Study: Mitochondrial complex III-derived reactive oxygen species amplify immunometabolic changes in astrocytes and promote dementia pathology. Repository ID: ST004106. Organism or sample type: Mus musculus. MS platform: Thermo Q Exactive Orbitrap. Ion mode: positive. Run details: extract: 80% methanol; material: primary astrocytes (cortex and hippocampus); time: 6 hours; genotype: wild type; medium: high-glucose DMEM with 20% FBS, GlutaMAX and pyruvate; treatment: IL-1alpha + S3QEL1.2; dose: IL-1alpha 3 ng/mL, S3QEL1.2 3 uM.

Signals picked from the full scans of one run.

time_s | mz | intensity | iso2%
694 | 784.581 | 6.0e4 | -
694 | 153.051 | 6.0e4 | -
694 | 143.081 | 5.0e4 | -
694 | 81.017 | 4.4e4 | -
694 | 730.236 | 4.0e4 | -
696 | 163.073 | 4.5e5 | -
696 | 206.040 | 4.4e5 | -
696 | 489.114 | 2.2e5 | -
696 | 345.114 | 2.1e5 | -
696 | 200.032 | 2.1e5 | -
696 | 142.123 | 1.8e5 | -
696 | 345.126 | 1.3e5 | -
696 | 145.049 | 1.1e5 | -
696 | 225.084 | 7.9e4 | -
696 | 732.608 | 7.8e4 | -
696 | 511.096 | 7.5e4 | -
696 | 128.107 | 6.6e4 | -
696 | 759.635 | 6.4e4 | -
696 | 274.068 | 6.2e4 | -
696 | 242.063 | 5.5e4 | -
696 | 180.087 | 5.3e4 | -
696 | 241.154 | 4.8e4 | -
696 | 450.031 | 4.1e4 | -
697 | 271.103 | 1.9e5 | -
697 | 240.053 | 1.5e5 | -
697 | 293.084 | 1.3e5 | -
697 | 373.163 | 1.1e5 | -
697 | 318.202 | 7.7e4 | -
697 | 166.047 | 5.5e4 | -
697 | 138.091 | 4.9e4 | -
697 | 111.044 | 4.7e4 | -
697 | 384.019 | 4.6e4 | -
698 | 116.034 | 4.2e5 | -
698 | 169.058 | 1.4e5 | -
698 | 304.016 | 1.0e5 | -
698 | 265.111 | 9.8e4 | -
698 | 162.053 | 5.0e4 | -
698 | 145.063 | 5.0e4 | -
698 | 118.090 | 4.7e4 | -
698 | 876.880 | 4.6e4 | -
698 | 339.077 | 4.6e4 | -
698 | 310.168 | 4.5e4 | -
698 | 206.102 | 3.7e4 | -
699 | 318.032 | 1.0e5 | -
699 | 291.155 | 6.3e4 | -
699 | 868.367 | 5.6e4 | -
699 | 464.047 | 5.6e4 | -
699 | 195.088 | 5.0e4 | -
699 | 140.107 | 3.7e4 | -
700 | 273.119 | 3.1e5 | -
700 | 134.049 | 8.8e4 | -
700 | 303.067 | 7.5e4 | -
700 | 318.047 | 5.1e4 | -
700 | 532.187 | 4.9e4 | -
700 | 193.982 | 4.5e4 | -
700 | 172.169 | 3.4e4 | -
700 | 127.050 | 3.1e4 | -
702 | 232.140 | 2.6e5 | -
702 | 129.066 | 8.7e4 | -
702 | 115.050 | 5.3e4 | -
702 | 328.125 | 5.2e4 | -
702 | 290.134 | 5.2e4 | -
702 | 768.552 | 4.6e4 | -
702 | 554.168 | 4.3e4 | -
702 | 277.116 | 3.5e4 | -
702 | 168.077 | 3.1e4 | -
703 | 157.061 | 3.7e5 | -
703 | 156.964 | 1.4e5 | -
703 | 291.130 | 1.4e5 | -
703 | 314.074 | 1.2e5 | -
703 | 241.031 | 1.1e5 | -
703 | 289.051 | 9.0e4 | -
703 | 272.089 | 7.9e4 | -
703 | 498.219 | 7.5e4 | -
703 | 311.033 | 7.0e4 | -
703 | 135.042 | 6.9e4 | -
703 | 255.058 | 6.3e4 | -
703 | 325.049 | 6.2e4 | -
703 | 311.983 | 4.9e4 | -
703 | 212.022 | 4.5e4 | -
703 | 94.052 | 4.3e4 | -
703 | 216.035 | 4.1e4 | -
703 | 263.050 | 4.0e4 | -
703 | 156.102 | 3.4e4 | -
703 | 156.026 | 3.3e4 | -
704 | 74.024 | 2.0e5 | -
704 | 190.071 | 1.1e5 | -
704 | 263.123 | 6.5e4 | -
704 | 262.151 | 5.9e4 | -
704 | 118.090 | 5.5e4 | -
704 | 233.077 | 5.0e4 | -
704 | 230.140 | 5.0e4 | -
704 | 247.129 | 5.0e4 | -
704 | 142.086 | 4.7e4 | -
704 | 463.132 | 4.3e4 | -
704 | 256.092 | 4.3e4 | -
704 | 241.079 | 4.2e4 | -
704 | 151.086 | 4.0e4 | -
704 | 120.048 | 3.5e4 | -
704 | 185.184 | 3.5e4 | -
